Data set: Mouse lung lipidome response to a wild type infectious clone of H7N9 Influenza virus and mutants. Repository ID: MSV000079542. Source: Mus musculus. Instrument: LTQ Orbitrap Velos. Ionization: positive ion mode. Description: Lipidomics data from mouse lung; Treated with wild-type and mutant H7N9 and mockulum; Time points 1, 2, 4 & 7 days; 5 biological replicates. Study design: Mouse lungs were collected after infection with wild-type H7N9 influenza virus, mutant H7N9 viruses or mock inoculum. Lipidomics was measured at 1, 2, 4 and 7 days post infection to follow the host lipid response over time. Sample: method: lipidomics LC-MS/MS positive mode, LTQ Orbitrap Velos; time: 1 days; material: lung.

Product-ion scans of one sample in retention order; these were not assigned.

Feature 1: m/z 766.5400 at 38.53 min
100.1112 = 3
184.0723 = 60
192.0009 = 2
198.9741 = 3
239.2327 = 2
308.2950 = 5
311.2555 = 4
313.2720 = 4
341.3018 = 5
447.3338 = 2
549.4845 = 100
575.4674 = 3
625.5146 = 6

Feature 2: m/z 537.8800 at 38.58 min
95.0851 = 4
97.1009 = 3
109.1008 = 4
123.1164 = 2
149.0441 = 13
167.0544 = 3
221.0833 = 3
263.9011 = 2
281.0493 = 13
282.0503 = 8
283.0468 = 9
299.0605 = 18
300.0612 = 14
301.0572 = 10
304.9023 = 12
322.9131 = 22
344.9715 = 3
360.0268 = 3
360.8367 = 9
361.0252 = 2
415.0388 = 3
416.0352 = 10
417.0336 = 13
419.8504 = 47
435.8466 = 10
436.8535 = 6
437.8620 = 2
453.8551 = 12
478.8628 = 100
537.8737 = 3

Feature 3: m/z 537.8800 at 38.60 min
281.0646 = 18
282.0466 = 14
283.0638 = 13
419.9481 = 6
477.7295 = 7
478.8470 = 7
493.5657 = 5
504.1476 = 17
505.1444 = 50
519.5374 = 14
520.2488 = 69
521.1418 = 100

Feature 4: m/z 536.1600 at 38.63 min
147.0649 = 4
149.0442 = 57
167.0545 = 13
221.0834 = 12
223.0625 = 11
225.0415 = 4
239.0940 = 6
281.0499 = 75
299.0605 = 100
320.9186 = 2
326.9649 = 6
341.0160 = 10
344.9748 = 28
355.0681 = 2
358.8445 = 2
359.0270 = 16
415.0349 = 36
417.8549 = 8
476.8687 = 5

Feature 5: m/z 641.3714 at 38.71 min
194.9469 = 100
195.9547 = 2
281.0441 = 15
282.0448 = 13
297.1182 = 15
298.0819 = 11
299.0520 = 5
355.0707 = 9
356.1671 = 13
371.1367 = 5
372.0911 = 9
373.3707 = 2
374.0806 = 3
567.4261 = 3
577.7872 = 2
578.5544 = 4
581.4370 = 3
583.4144 = 2
595.5616 = 5
596.2506 = 15
622.7584 = 4
623.6612 = 7
624.5477 = 2

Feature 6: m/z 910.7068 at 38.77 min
301.0286 = 16
341.9500 = 16
342.8868 = 12
355.1419 = 14
358.0237 = 10
437.4299 = 11
458.2964 = 30
508.2970 = 15
563.5309 = 18
599.0728 = 14
605.0397 = 25
605.7351 = 13
608.3783 = 12
609.4465 = 24
620.4891 = 10
648.5077 = 34
651.9302 = 22
655.6264 = 19
706.4489 = 33
725.5906 = 17
748.4330 = 19
773.7366 = 26
781.0162 = 12
785.3510 = 23
786.8154 = 15
791.6428 = 100
792.6180 = 52
818.5391 = 13
823.6337 = 11
824.8313 = 17
835.7426 = 21
852.6010 = 47
875.8530 = 20
892.9165 = 39
893.7295 = 36
895.0120 = 15

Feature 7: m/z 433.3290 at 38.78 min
85.0867 = 23
99.0931 = 14
127.0647 = 46
141.0701 = 53
148.9750 = 40
210.9808 = 3
275.0769 = 100
275.9638 = 2
289.0728 = 99
293.1579 = 22
307.2300 = 22
320.9100 = 23
322.8933 = 19
345.1819 = 2
373.2749 = 2
377.2330 = 2
414.4245 = 2
415.3910 = 7
416.2812 = 3

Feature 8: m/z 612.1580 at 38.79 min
123.1101 = 3
137.9309 = 4
149.0438 = 22
151.0412 = 5
167.0541 = 3
221.0834 = 27
222.0837 = 8
223.0626 = 38
225.0408 = 15
239.0930 = 12
241.0901 = 5
242.1034 = 3
267.0001 = 5
281.0497 = 38
282.0490 = 7
283.0461 = 5
285.0085 = 29
286.0085 = 9
287.0051 = 18
297.0801 = 4
299.0602 = 54
300.0611 = 6
301.0571 = 9
335.1620 = 3
340.3311 = 3
346.9727 = 6
355.0685 = 100
356.0689 = 32
357.0659 = 85
401.9827 = 4
402.9789 = 11
417.0335 = 6
420.9877 = 8
463.4673 = 3
491.0435 = 3
565.9727 = 3

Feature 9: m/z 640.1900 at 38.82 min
97.0646 = 4
100.1112 = 5
118.0714 = 4
223.0621 = 42
225.0416 = 13
243.9125 = 3
281.0494 = 52
283.2629 = 6
285.0090 = 14
297.0788 = 5
299.0601 = 67
355.0680 = 100
367.0338 = 4
583.1729 = 6
609.5964 = 4

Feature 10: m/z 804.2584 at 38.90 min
183.9385 = 3
206.9789 = 3
223.0496 = 6
264.9911 = 2
267.0065 = 6
280.9931 = 47
297.0247 = 15
340.9935 = 14
355.0308 = 43
371.0488 = 55
389.0926 = 8
429.0664 = 63
445.0984 = 43
503.0679 = 100
503.7427 = 3
519.1218 = 18
523.2744 = 3
524.2748 = 3
619.6348 = 14
740.5769 = 11
741.1874 = 46
785.5627 = 5
786.6372 = 5

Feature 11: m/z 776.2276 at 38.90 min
96.0327 = 3
144.1916 = 3
149.0437 = 8
184.0723 = 100
185.0753 = 10
223.0617 = 8
225.0418 = 6
281.0491 = 13
285.0083 = 18
299.0598 = 20
341.0157 = 6
355.0683 = 40
359.0267 = 16
387.0531 = 4
402.3510 = 4
407.7109 = 3
447.3313 = 6
531.2745 = 4
550.2267 = 4
731.1212 = 4

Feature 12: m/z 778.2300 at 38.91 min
184.1154 = 3
207.0046 = 2
223.1363 = 3
267.0560 = 2
281.0102 = 16
281.9805 = 6
283.0238 = 11
297.0316 = 5
299.0975 = 4
341.0806 = 4
342.9934 = 4
355.0175 = 11
356.1718 = 7
357.0445 = 11
371.0811 = 18
372.1200 = 10
373.0742 = 16
389.1399 = 4
391.0797 = 2
429.0656 = 12
430.0686 = 11
431.0371 = 18
445.2375 = 11
446.1757 = 7
447.1196 = 16
503.1449 = 18
504.1472 = 13
505.1803 = 43
519.1271 = 5
521.1608 = 8
727.0739 = 5
741.5071 = 4
742.5265 = 20
743.1921 = 100
760.6893 = 2

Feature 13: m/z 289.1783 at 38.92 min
71.0887 = 3
97.0913 = 6
106.1118 = 22
109.1325 = 4
114.0802 = 6
135.1757 = 5
137.0912 = 8
141.1856 = 5
155.9198 = 3
157.0517 = 5
161.1953 = 10
163.1864 = 6
164.1742 = 3
171.1349 = 5
177.1059 = 5
179.1391 = 5
185.0845 = 7
191.0868 = 7
191.9389 = 3
205.1878 = 7
207.2606 = 2
215.1220 = 13
220.9728 = 3
226.0986 = 12
227.1053 = 4
228.2405 = 7
229.1933 = 14
239.2612 = 3
243.1768 = 5
247.2723 = 3
253.0804 = 9
254.8335 = 2
257.2594 = 2
261.1996 = 5
271.1901 = 100
272.1806 = 39

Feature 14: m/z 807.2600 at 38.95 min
184.0036 = 19
266.9902 = 9
281.0659 = 30
282.0579 = 24
283.0063 = 24
283.9695 = 10
299.0186 = 11
341.0676 = 16
341.9754 = 9
355.0419 = 8
356.1095 = 19
357.1226 = 20
358.0193 = 16
371.1673 = 19
372.1617 = 23
373.1234 = 19
374.0745 = 14
429.1015 = 21
430.1444 = 14
431.1388 = 30
432.1261 = 28
445.1470 = 9
446.1649 = 23
447.1641 = 24
448.0567 = 25
503.1310 = 13
504.1476 = 31
505.1317 = 42
506.0672 = 68
520.1399 = 10
521.1843 = 8
522.2693 = 19
744.0497 = 100
747.5300 = 9
751.3037 = 27
789.7034 = 10

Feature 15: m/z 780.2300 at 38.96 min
184.0990 = 6
281.0686 = 6
282.0799 = 5
283.0277 = 13
299.0711 = 3
343.1415 = 4
355.1072 = 6
356.1590 = 6
357.1394 = 11
358.1169 = 3
372.1296 = 9
373.1744 = 10
374.0988 = 6
375.0597 = 4
429.2059 = 3
430.2722 = 3
431.1313 = 14
432.1049 = 10
433.0890 = 10
446.1664 = 4
447.1400 = 11
448.1588 = 6
449.1977 = 5
503.3206 = 3
504.1306 = 5
505.1292 = 22
506.1287 = 16
507.1008 = 21
521.2650 = 5
522.1895 = 4
523.1833 = 4
729.2159 = 4
743.1395 = 4
745.0691 = 100
745.9817 = 4
762.6526 = 5

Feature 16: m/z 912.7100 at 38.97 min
286.9928 = 38
351.4271 = 14
389.1769 = 9
432.1943 = 13
437.0995 = 9
461.2655 = 9
467.4762 = 10
573.4482 = 15
600.9666 = 10
616.7494 = 13
649.6493 = 10
651.5979 = 19
652.5994 = 12
653.5293 = 22
669.8123 = 18
670.5850 = 18
715.6025 = 19
727.7427 = 39
750.7698 = 16
761.3815 = 10
780.6121 = 9
781.7640 = 10
783.2789 = 10
792.5393 = 58
793.6207 = 10
797.6581 = 13
825.7391 = 17
827.6230 = 13
838.4069 = 16
852.6268 = 25
864.6556 = 18
867.4393 = 13
876.5460 = 20
877.3806 = 18
894.6089 = 100
895.5757 = 12

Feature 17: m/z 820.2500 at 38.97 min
91.0542 = 3
95.0852 = 5
102.0538 = 3
105.0692 = 2
109.1011 = 2
120.9655 = 18
124.0360 = 5
124.9997 = 3
176.9918 = 7
184.0722 = 68
195.0017 = 100
222.0123 = 42
313.2696 = 4
621.4795 = 3
626.5203 = 3
647.5037 = 3

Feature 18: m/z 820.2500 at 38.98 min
184.0277 = 5
194.9274 = 8
221.9358 = 13
575.5598 = 8
576.6294 = 4
602.6647 = 4
621.5653 = 7
625.6812 = 10
626.6426 = 8
634.7244 = 4
635.6476 = 2
647.5291 = 100
648.5405 = 41
665.5835 = 3
719.5748 = 9
760.3237 = 3
761.5376 = 3
801.6593 = 3
802.5887 = 3

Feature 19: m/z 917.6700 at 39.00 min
469.3353 = 55
470.3211 = 100
471.3094 = 54
472.2315 = 2
899.6987 = 2

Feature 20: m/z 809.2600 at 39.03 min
183.9620 = 38
281.0759 = 19
282.1906 = 14
282.9690 = 40
283.9591 = 31
285.0989 = 15
343.1158 = 12
356.0964 = 16
357.1453 = 19
358.1219 = 21
371.1859 = 20
372.1782 = 18
373.1219 = 30
374.1498 = 34
431.1105 = 18
432.1396 = 45
433.2086 = 24
434.1595 = 17
447.1296 = 29
448.2305 = 21
449.3072 = 14
505.1017 = 28
506.2506 = 71
507.1684 = 76
508.1064 = 50
522.2219 = 15
523.1820 = 14
623.6171 = 18
624.6753 = 50
637.4609 = 19
746.0642 = 100
749.6102 = 21
752.4445 = 25
753.4025 = 14
790.7501 = 32
791.6302 = 14

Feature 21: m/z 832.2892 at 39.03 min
123.1254 = 4
126.0015 = 4
128.9325 = 4
149.0443 = 14
184.0723 = 100
189.2110 = 4
212.2117 = 4
221.0836 = 20
239.0956 = 6
281.0501 = 15
285.0074 = 12
289.3487 = 4
299.0594 = 23
341.0185 = 5
355.0683 = 52
359.0277 = 19
415.0338 = 11
575.4835 = 4
647.4973 = 6
665.4090 = 4
727.3186 = 5

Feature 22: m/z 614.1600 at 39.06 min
281.0079 = 11
281.9873 = 5
282.9791 = 15
297.0171 = 14
298.0593 = 7
299.0061 = 19
300.1496 = 4
300.9645 = 7
355.0297 = 7
356.0764 = 6
357.0329 = 16
358.1324 = 2
359.0813 = 4
371.0619 = 6
372.0531 = 4
373.1482 = 14
374.0895 = 3
375.1008 = 6
569.3037 = 17
595.5358 = 6
597.0521 = 100

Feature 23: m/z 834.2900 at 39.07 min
184.0175 = 4
355.0200 = 7
356.0913 = 3
357.0660 = 6
371.2018 = 3
429.1671 = 3
445.0099 = 2
575.5139 = 14
627.6676 = 3
647.5065 = 3
648.7327 = 7
649.5479 = 100
693.6603 = 2
747.5576 = 13
749.4462 = 2
759.6604 = 3
760.5249 = 3
773.6023 = 2
774.5072 = 3
786.4985 = 3
801.5751 = 2
804.5021 = 3
815.5516 = 4
816.4957 = 10
817.3915 = 3

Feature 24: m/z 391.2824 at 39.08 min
113.0395 = 34
148.9834 = 100
166.9441 = 23
260.3019 = 4
261.0692 = 19
279.1028 = 97
373.3462 = 7

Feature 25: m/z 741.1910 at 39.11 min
184.1062 = 23
281.1639 = 12
295.0763 = 22
313.1340 = 13
377.2361 = 15
437.1902 = 13
453.3485 = 24
459.5154 = 13
460.2657 = 18
465.3875 = 13
481.5779 = 13
522.3289 = 16
523.5407 = 19
549.5918 = 30
570.6104 = 10
599.6527 = 13
600.7002 = 26
603.4841 = 13
623.7946 = 19
639.3053 = 11
640.5900 = 15
642.8085 = 18
643.6030 = 67
651.4969 = 16
654.5109 = 17
659.2690 = 13
678.5161 = 11
681.5817 = 100
682.5061 = 14
683.5088 = 21
695.7880 = 26
696.9016 = 20
697.5513 = 14
722.6313 = 28
723.5918 = 94
724.8933 = 24

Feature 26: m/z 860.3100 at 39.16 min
183.9598 = 6
237.1099 = 5
278.2530 = 7
371.0809 = 7
470.3652 = 7
479.4146 = 7
505.2531 = 5
520.3632 = 6
547.3514 = 6
551.2970 = 5
568.3493 = 7
575.3558 = 8
599.5787 = 6
600.5680 = 22
615.5592 = 14
657.6838 = 7
671.4753 = 6
674.8322 = 19
675.5195 = 100
677.6255 = 5
687.4249 = 19
688.7186 = 5
708.6954 = 10
743.1488 = 9
755.6266 = 8
768.7806 = 6
773.6041 = 17
799.8621 = 19
800.6986 = 7
824.9314 = 10
825.6176 = 6
827.5879 = 11
830.4589 = 6
841.7039 = 47
842.6038 = 42
843.6583 = 11

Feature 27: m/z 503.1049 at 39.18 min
147.0645 = 6
149.0440 = 100
167.0544 = 29
221.0832 = 22
239.0937 = 11
281.0497 = 70
299.0602 = 88
326.9637 = 9
341.0155 = 13
344.9743 = 48
359.0269 = 20
415.0345 = 40

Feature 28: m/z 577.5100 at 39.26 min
121.0583 = 14
123.0738 = 13
133.0648 = 10
135.0639 = 13
136.0974 = 9
137.0463 = 13
149.0463 = 18
161.0951 = 15
162.1906 = 12
163.0581 = 17
164.0809 = 10
175.0375 = 13
176.1371 = 14
177.0899 = 11
178.1691 = 12
189.1855 = 11
221.1024 = 11
237.1662 = 10
239.1543 = 56
240.2561 = 56
241.1936 = 20
246.1713 = 26
247.2110 = 9
249.2426 = 10
263.1827 = 76
264.1955 = 94
265.1753 = 52
319.3227 = 45
320.2343 = 100
321.2183 = 47
502.4890 = 20
503.4468 = 41
520.5450 = 9
521.5195 = 19
559.5123 = 23
560.4913 = 9

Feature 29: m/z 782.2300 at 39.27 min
183.9834 = 27
373.1837 = 9
433.1971 = 12
506.2546 = 10
507.1846 = 16
508.1298 = 10
509.1605 = 10
641.6110 = 9
747.0751 = 100
764.5638 = 11

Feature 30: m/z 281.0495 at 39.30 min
137.1499 = 5
148.0809 = 2
149.1299 = 8
153.1842 = 3
153.9863 = 2
165.1126 = 3
167.0629 = 4
169.1243 = 6
181.1041 = 4
183.2174 = 2
189.0981 = 7
191.1003 = 2
197.1485 = 3
199.1985 = 3
203.1492 = 6
205.1420 = 3
206.2090 = 6
207.1432 = 6
211.1792 = 4
221.2167 = 26
223.0930 = 12
235.2734 = 8
236.1724 = 3
237.1988 = 2
239.9845 = 2
245.1743 = 28
253.0377 = 5
263.2097 = 100
264.1571 = 16
265.1378 = 7

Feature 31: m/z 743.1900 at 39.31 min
184.1014 = 30
195.0991 = 36
285.2703 = 18
313.2619 = 11
337.3348 = 17
339.1504 = 26
349.2713 = 11
351.2892 = 22
382.3382 = 24
383.3651 = 61
419.4283 = 17
481.3815 = 11
482.3515 = 15
491.9777 = 11
537.4227 = 16
549.6516 = 37
554.5262 = 14
570.7427 = 17
571.5559 = 28
574.6140 = 15
601.6617 = 33
602.6459 = 80
644.5809 = 17
645.6119 = 93
655.5680 = 15
656.5745 = 24
664.9294 = 16
672.2274 = 11
682.5769 = 11
683.6791 = 59
687.2408 = 16
707.4680 = 13
713.7002 = 12
724.6592 = 24
725.6005 = 100
726.6658 = 25

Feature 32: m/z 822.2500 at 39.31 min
183.9521 = 39
221.9176 = 42
341.0779 = 9
355.2368 = 13
357.0839 = 8
397.3601 = 9
431.3605 = 7
433.2755 = 12
507.3455 = 8
510.2209 = 9
523.3589 = 11
548.0936 = 8
549.4324 = 12
575.6168 = 11
620.2198 = 12
623.6143 = 11
627.2849 = 24
637.6917 = 25
647.7861 = 16
648.6648 = 11
649.6077 = 72
650.6307 = 34
681.6248 = 10
688.6154 = 7
720.5549 = 8
721.6106 = 18
748.3793 = 10
761.4032 = 7
762.6714 = 33
763.8029 = 21
766.3265 = 9
779.5454 = 16
786.2820 = 24
803.6801 = 35
804.6053 = 100
805.6061 = 9

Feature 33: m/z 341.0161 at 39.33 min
91.0571 = 4
324.9855 = 95
341.0164 = 100

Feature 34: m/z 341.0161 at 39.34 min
121.1428 = 3
137.0450 = 3
138.0116 = 3
165.0776 = 2
179.1405 = 2
193.1218 = 2
235.0544 = 3
249.1906 = 2
252.0629 = 2
253.2247 = 6
277.3239 = 3
280.1872 = 4
283.1425 = 4
285.3444 = 10
295.2632 = 9
296.2786 = 4
298.2131 = 5
299.2225 = 6
305.3085 = 4
309.3395 = 3
313.3809 = 6
322.3036 = 18
323.2857 = 31
324.9921 = 100
325.9375 = 12

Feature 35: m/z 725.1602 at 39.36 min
184.0285 = 26
211.0648 = 8
295.2228 = 9
311.3420 = 8
361.3362 = 17
364.3512 = 21
365.3329 = 11
366.2075 = 13
367.0455 = 8
371.1426 = 8
397.2130 = 11
454.5128 = 10
489.2302 = 16
493.3579 = 12
508.4348 = 8
541.6843 = 10
542.7212 = 12
553.6151 = 9
584.5898 = 9
587.3322 = 8
589.5499 = 12
591.3124 = 13
593.2993 = 8
599.5458 = 12
601.7499 = 8
610.3687 = 11
627.5311 = 100
644.5134 = 8
651.4091 = 11
665.5369 = 37
666.4991 = 53
681.6049 = 12
689.7336 = 8
706.8971 = 47
707.6136 = 58
708.3987 = 9

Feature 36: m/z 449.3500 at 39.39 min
86.1160 = 8
99.1019 = 16
100.0857 = 8
141.0306 = 66
142.0583 = 53
143.1658 = 12
148.9777 = 5
150.0409 = 3
150.9938 = 2
288.3376 = 5
289.2378 = 35
290.1544 = 84
291.1194 = 100
307.1528 = 4
308.2355 = 13
309.2048 = 17
313.2680 = 2
431.4278 = 7
433.0521 = 4

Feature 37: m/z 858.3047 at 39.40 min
281.1075 = 5
282.9288 = 26
371.1636 = 7
437.1170 = 5
445.2614 = 5
463.3334 = 5
467.3388 = 5
513.2443 = 5
575.3999 = 7
576.3428 = 7
579.5493 = 5
597.5140 = 17
598.4944 = 14
601.5558 = 4
615.6974 = 7
651.5104 = 12
656.0771 = 4
671.7277 = 6
672.7450 = 11
673.5474 = 100
717.5287 = 5
760.7172 = 4
763.3440 = 4
769.8236 = 13
770.5394 = 26
771.5981 = 51
784.7153 = 6
795.5625 = 4
797.8723 = 11
798.6794 = 14
799.5999 = 5
801.8124 = 6
813.7006 = 6
822.4254 = 19
839.8463 = 17
840.7075 = 19

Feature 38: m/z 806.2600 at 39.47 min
223.1163 = 4
267.0311 = 3
268.2342 = 5
269.1211 = 4
281.0569 = 46
282.0402 = 25
283.0073 = 18
296.9117 = 11
298.0758 = 12
299.0796 = 7
300.9190 = 4
341.0906 = 12
342.0392 = 6
343.1046 = 10
355.0769 = 25
356.1293 = 15
357.1753 = 27
371.0472 = 29
372.1327 = 29
373.0722 = 30
416.0796 = 3
429.0810 = 30
430.0484 = 23
431.1461 = 48
445.1726 = 27
446.1725 = 20
447.1871 = 36
503.1574 = 42
504.1219 = 44
505.1370 = 92
519.2026 = 8
520.1370 = 11
521.1313 = 31
726.6021 = 4
727.2548 = 6
743.0601 = 100

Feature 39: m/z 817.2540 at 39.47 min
184.1270 = 4
513.4117 = 2
520.6143 = 3
535.1785 = 3
536.1556 = 5
601.6321 = 100
633.6847 = 11
645.6093 = 3
646.5540 = 3
663.8112 = 6
687.9208 = 3
718.3654 = 5
733.5856 = 3
743.9680 = 2
754.0193 = 3
759.3817 = 3
773.4064 = 5
777.3759 = 2
799.7430 = 6
800.7587 = 8

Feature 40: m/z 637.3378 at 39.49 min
215.0791 = 3
229.0573 = 6
267.1006 = 2
281.1324 = 2
285.1100 = 6
297.0725 = 15
311.1326 = 4
318.9804 = 3
337.1767 = 4
353.1694 = 24
367.2014 = 12
375.1068 = 39
385.2415 = 3
417.1373 = 4
431.1951 = 100
432.1493 = 4
581.2578 = 35
